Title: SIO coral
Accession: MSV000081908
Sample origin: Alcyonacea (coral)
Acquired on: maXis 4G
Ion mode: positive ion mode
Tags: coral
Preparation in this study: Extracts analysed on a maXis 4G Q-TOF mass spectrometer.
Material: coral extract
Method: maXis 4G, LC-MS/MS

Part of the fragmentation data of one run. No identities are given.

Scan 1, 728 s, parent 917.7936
peaks <- data.frame(mz = c(917.792, 639.430, 565.377, 538.380, 537.373, 566.378, 640.432, 621.414, 521.374, 503.359, 595.429, 539.384, 899.780, 620.406, 552.399, 504.364, 622.419, 551.393, 547.361, 641.436, 522.376, 493.373, 567.383, 596.431, 553.404, 548.366, 466.340, 900.778),
  intensity = c(100, 48, 42, 41, 30, 19, 19, 17, 17, 16, 14, 14, 8, 8, 7, 7, 7, 6, 6, 6, 5, 4, 4, 4, 4, 4, 4, 3))

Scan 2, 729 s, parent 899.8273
peaks <- data.frame(mz = c(538.383, 565.374, 625.410, 537.375, 503.364, 607.398, 581.407, 566.380, 885.762, 606.405, 626.415, 520.368, 521.376, 539.382, 548.367, 492.370, 579.393, 233.230, 623.415, 491.356, 270.303, 143.119, 398.234, 825.729, 132.114, 500.930, 522.376, 275.277),
  intensity = c(100, 84, 80, 76, 47, 41, 39, 28, 25, 23, 23, 22, 20, 18, 17, 17, 17, 13, 12, 12, 11, 11, 11, 11, 10, 10, 10, 10))

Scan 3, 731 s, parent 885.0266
peaks <- data.frame(mz = c(609.269, 610.273, 608.261, 591.258, 549.248, 607.253, 592.261, 548.241),
  intensity = c(100, 24, 23, 21, 7, 7, 7, 3))

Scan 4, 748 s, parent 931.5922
peaks <- data.frame(mz = c(565.278, 566.284, 931.591, 653.292, 567.287, 844.581, 654.300, 845.583, 607.250, 593.273, 568.294, 594.271, 606.243, 563.225, 608.258, 547.229, 493.254, 885.564, 565.196, 655.312, 537.248, 652.311, 520.233, 521.259),
  intensity = c(100, 74, 69, 22, 15, 15, 14, 13, 11, 7, 7, 7, 6, 6, 5, 5, 5, 4, 4, 3, 3, 3, 3, 3))

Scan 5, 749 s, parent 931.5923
peaks <- data.frame(mz = c(565.279, 566.284, 931.590, 567.286, 653.293, 844.586, 607.252, 845.587, 593.273, 654.297, 568.285, 493.257, 563.223, 566.186, 843.580, 594.276),
  intensity = c(100, 85, 56, 24, 22, 15, 11, 9, 8, 6, 5, 4, 4, 3, 3, 3))
